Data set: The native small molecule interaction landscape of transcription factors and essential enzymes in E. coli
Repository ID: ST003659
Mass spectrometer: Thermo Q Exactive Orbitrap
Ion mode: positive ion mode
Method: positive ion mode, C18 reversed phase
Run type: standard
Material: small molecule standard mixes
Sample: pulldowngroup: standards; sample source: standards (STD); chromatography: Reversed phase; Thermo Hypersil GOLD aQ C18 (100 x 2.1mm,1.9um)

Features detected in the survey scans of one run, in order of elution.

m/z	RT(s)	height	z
191.972	10	1.2e6	-
363.790	10	4.4e5	-
244.867	10	4.0e5	-
350.852	10	3.7e5	-
223.931	10	3.5e5	-
190.873	11	6.1e5	-
236.878	11	3.9e5	-
296.899	11	3.5e5	-
264.873	12	8.7e6	1
246.862	12	3.2e6	1
282.884	12	2.9e6	1
262.878	12	1.1e6	-
452.772	12	1.0e6	1
173.962	12	5.2e5	-
278.889	12	4.5e5	-
263.876	12	4.4e5	-
512.752	12	4.4e5	-
280.888	12	4.0e5	-
208.883	13	8.9e5	-
218.868	13	3.9e5	1
253.001	28	4.9e6	-
223.040	28	4.5e6	-
358.986	28	2.7e6	-
237.029	28	2.0e6	-
182.903	28	1.6e6	-
322.965	28	1.3e6	-
250.985	28	9.5e5	-
306.920	28	7.0e5	-
242.972	28	4.7e5	-
367.082	29	6.1e5	-
397.043	29	5.0e5	-
376.890	29	3.7e5	-
245.009	31	1.4e7	1
287.978	31	6.7e6	1
273.004	31	5.4e6	-
273.962	31	5.1e6	1
246.931	31	4.7e6	1
301.957	31	2.6e6	-
153.512	31	2.4e6	2
263.027	31	1.5e6	-
264.967	31	1.5e6	-
223.943	31	1.3e6	-
245.967	31	1.2e6	-
167.486	31	9.8e5	-
259.983	31	9.8e5	-
168.917	31	9.6e5	-
295.873	31	5.8e5	-
275.000	31	5.0e5	-
227.957	31	4.6e5	-
172.466	31	4.5e5	-
221.005	31	4.5e5	-
285.982	31	4.1e5	-
164.967	31	4.1e5	-
271.967	31	3.5e5	-
170.914	31	3.5e5	-
256.960	32	1.9e8	1
217.014	32	1.4e8	1
153.010	32	3.2e7	1
254.964	32	1.2e7	-
294.991	32	7.5e6	1
263.954	32	6.3e6	-
154.008	32	4.9e6	-
231.030	32	4.6e6	1
304.988	32	3.4e6	1
150.951	32	3.0e6	-
265.952	32	2.8e6	-
293.038	32	2.5e6	1
297.963	32	2.4e6	1
260.956	32	2.1e6	-
322.999	32	2.1e6	-
228.965	32	1.8e6	-
269.968	32	1.7e6	-
212.970	32	1.5e6	-
218.013	32	1.4e6	-
264.953	32	1.4e6	-
176.008	32	1.2e6	-
212.934	32	1.1e6	-
185.940	32	1.0e6	-
213.963	32	9.9e5	1
283.983	32	9.6e5	-
354.970	32	9.2e5	-
185.973	32	8.3e5	-
167.954	32	8.3e5	-
266.950	32	8.1e5	-
199.004	32	7.9e5	-
210.954	32	7.8e5	-
354.958	32	7.6e5	-
182.999	32	7.6e5	-
227.007	32	7.6e5	-
168.020	32	6.5e5	-
237.992	32	6.4e5	-
267.963	32	6.3e5	-
197.947	32	6.0e5	-
259.024	32	6.0e5	-
264.585	32	5.6e5	-
226.010	32	5.2e5	-
234.980	32	4.8e5	-
187.939	32	4.4e5	-
372.969	32	4.3e5	-
252.965	32	4.3e5	-
222.951	32	4.0e5	-
268.950	32	3.7e5	-
260.999	32	3.6e5	-
154.509	32	3.6e5	-
218.957	33	9.6e6	1
402.890	33	9.6e6	1
225.010	33	5.2e6	-
319.001	33	3.7e6	1
255.963	33	2.7e6	-
374.895	33	1.6e6	1
311.048	33	1.5e6	-
157.990	33	9.0e5	-
252.981	33	5.8e5	-
370.940	33	5.4e5	1
307.027	33	4.6e5	-
510.885	33	4.5e5	-
486.801	33	4.0e5	-
240.987	34	3.8e7	1
324.876	34	9.7e6	1
272.980	34	1.3e6	-
342.886	34	1.3e6	-
322.880	34	1.2e6	-
362.908	34	1.0e6	-
244.980	34	8.9e5	-
296.881	34	8.8e5	-
225.963	34	6.4e5	-
384.855	34	5.6e5	-
208.087	34	5.3e5	-
212.955	34	5.0e5	-
237.960	34	4.5e5	-
346.972	34	4.3e5	-
344.909	34	4.1e5	-
335.916	34	3.7e5	-
284.930	35	1.9e7	1
308.904	35	3.8e6	1
176.951	35	3.4e6	-
268.958	35	2.0e6	-
298.946	35	2.0e6	-
386.917	35	1.8e6	-
412.850	35	1.6e6	1
282.935	35	1.2e6	-
429.853	35	8.3e5	-
216.978	35	7.7e5	-
177.949	35	7.3e5	-
457.848	35	7.1e5	-
205.970	35	6.5e5	-
292.926	35	6.3e5	-
261.021	35	5.5e5	-
275.925	35	5.3e5	-
315.898	35	5.3e5	-
318.853	35	4.8e5	-
344.897	35	4.8e5	-
266.920	35	4.6e5	-
500.824	35	4.4e5	-
316.855	35	4.3e5	-
222.102	35	4.3e5	-
178.946	36	5.3e7	1
162.974	36	1.9e7	1
166.995	36	1.6e7	1
196.957	36	9.0e6	1
194.990	36	6.8e6	1
171.027	36	5.6e6	1
209.964	36	4.7e6	-
180.984	36	3.4e6	1
400.900	36	2.8e6	1
157.011	36	2.2e6	-
300.975	36	2.1e6	-
158.953	36	1.2e6	-
234.988	36	1.1e6	-
179.946	36	1.1e6	-
230.890	36	9.9e5	-
372.905	36	8.4e5	-
260.916	36	5.7e5	-
190.944	36	4.8e5	-
181.011	36	4.7e5	-
432.871	36	4.7e5	-
185.042	36	4.6e5	-
291.925	36	4.1e5	-
428.894	36	3.7e5	-
317.891	36	3.6e5	-
163.959	36	3.6e5	-
244.973	36	3.6e5	-
158.118	37	8.5e6	1
199.022	37	6.3e5	-
226.093	38	1.0e7	1
366.029	38	2.6e6	-
152.057	38	2.0e6	-
185.006	38	2.0e6	-
368.027	38	1.3e6	-
326.018	38	6.5e5	-
210.972	38	6.3e5	-
249.004	38	4.4e5	-
198.003	38	2.3e6	-
246.863	38	1.7e6	-
182.902	38	1.4e6	-
408.059	38	1.3e6	-
180.976	38	1.3e6	-
196.004	38	1.0e6	-
410.057	38	6.1e5	-
178.977	38	5.4e5	-
